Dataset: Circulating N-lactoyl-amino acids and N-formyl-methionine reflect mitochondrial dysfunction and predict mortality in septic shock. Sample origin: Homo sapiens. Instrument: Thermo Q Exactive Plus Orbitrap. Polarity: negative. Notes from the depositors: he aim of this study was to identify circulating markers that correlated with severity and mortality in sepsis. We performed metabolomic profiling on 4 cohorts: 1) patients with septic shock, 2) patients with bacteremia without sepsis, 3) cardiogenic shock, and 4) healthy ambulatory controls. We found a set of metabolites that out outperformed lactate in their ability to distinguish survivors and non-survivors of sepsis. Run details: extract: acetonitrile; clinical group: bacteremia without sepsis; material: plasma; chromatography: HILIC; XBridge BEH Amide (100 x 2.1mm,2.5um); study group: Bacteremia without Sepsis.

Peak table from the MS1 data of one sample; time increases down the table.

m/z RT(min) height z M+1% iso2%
225.038 2.29 2.4e4 - - -
510.253 2.29 2.4e4 - - -
217.012 2.29 2.3e4 - - -
73.030 2.31 6.0e5 - - -
561.331 2.31 2.9e5 - - -
124.001 2.31 1.8e5 - - -
540.331 2.31 1.7e5 - - -
596.357 2.31 1.6e5 1 31 -
183.103 2.31 1.1e5 - - -
582.342 2.31 1.0e5 - - -
568.362 2.31 5.7e4 1 36 -
112.999 2.31 5.2e4 - - -
173.045 2.31 4.7e4 - - -
436.283 2.31 4.6e4 - - -
106.047 2.31 3.1e4 - - -
144.066 2.31 2.9e4 - - -
224.037 2.31 2.6e4 - - -
345.155 2.31 2.3e4 - - -
433.236 2.31 2.3e4 - - -
454.284 2.31 2.2e4 - - -
478.294 2.33 5.0e5 1 27 -
476.278 2.33 4.9e5 1 28 -
480.309 2.33 3.6e5 1 24 -
526.293 2.33 2.2e5 1 27 -
167.082 2.33 1.6e5 - - -
183.027 2.33 1.3e5 - - -
530.302 2.33 1.3e5 1 29 35
199.109 2.33 1.2e5 - - -
498.263 2.33 8.3e4 1 27 -
576.330 2.33 8.2e4 1 33 -
450.263 2.33 8.2e4 - - -
127.001 2.33 8.0e4 - - -
101.021 2.33 5.3e4 - - -
195.066 2.33 5.3e4 - - -
182.032 2.33 5.1e4 - - -
620.357 2.33 4.3e4 - - -
259.130 2.33 3.5e4 - - -
194.046 2.33 3.5e4 - - -
151.007 2.33 3.5e4 - - -
175.051 2.33 3.2e4 - - -
235.086 2.33 2.9e4 - - -
113.061 2.33 2.9e4 - - -
178.062 2.33 2.6e4 - - -
566.384 2.33 2.4e4 - - -
343.140 2.33 2.3e4 - - -
445.010 2.33 2.2e4 - - -
267.124 2.35 5.3e5 1 15 -
239.079 2.35 9.0e4 - - -
203.129 2.35 5.2e4 - - -
263.077 2.35 3.9e4 - - -
213.113 2.35 2.9e4 - - -
431.218 2.35 2.7e4 - - -
101.029 2.35 2.7e4 - - -
125.047 2.35 2.3e4 - - -
452.278 2.37 4.6e5 1 24 -
116.928 2.37 3.1e5 - - -
275.055 2.37 1.1e5 - - -
127.040 2.37 1.0e5 - - -
130.066 2.37 8.6e4 - - -
409.236 2.37 8.3e4 - - -
502.296 2.37 6.4e4 1 35 -
236.093 2.37 4.6e4 - - -
474.262 2.37 4.4e4 - - -
95.980 2.37 3.5e4 - - -
412.198 2.37 3.3e4 - - -
491.240 2.37 2.9e4 - - -
165.019 2.37 2.9e4 - - -
154.947 2.37 2.6e4 - - -
120.016 2.37 2.5e4 - - -
134.895 2.39 5.8e5 - - -
136.892 2.39 1.9e5 - - -
174.056 2.39 1.3e5 - - -
169.123 2.39 1.3e5 - - -
135.895 2.39 5.4e4 - - -
636.350 2.39 4.6e4 - - -
427.197 2.39 4.0e4 - - -
309.207 2.39 3.9e4 - - -
176.984 2.39 3.7e4 - - -
132.868 2.39 3.6e4 - - -
175.984 2.39 2.6e4 - - -
181.054 2.39 2.6e4 - - -
552.331 2.41 4.2e5 1 31 -
130.974 2.41 3.0e5 - - -
204.066 2.41 2.4e5 1 13 -
526.315 2.41 1.1e5 - - -
535.315 2.41 8.0e4 1 28 -
169.051 2.41 4.0e4 - - -
516.018 2.43 7.2e5 1 19 -
948.355 2.43 1.9e5 1 51 25
534.946 2.43 1.8e5 - - -
532.949 2.43 1.7e5 - - -
110.036 2.43 6.4e4 - - -
98.006 2.43 5.8e4 - - -
179.056 2.43 3.5e4 - - -
555.054 2.45 1.1e5 - - -
538.039 2.45 9.2e4 - - -
194.906 2.45 8.8e4 - - -
540.366 2.45 4.7e4 - - -
227.067 2.45 4.7e4 - - -
928.202 2.45 4.2e4 - - -
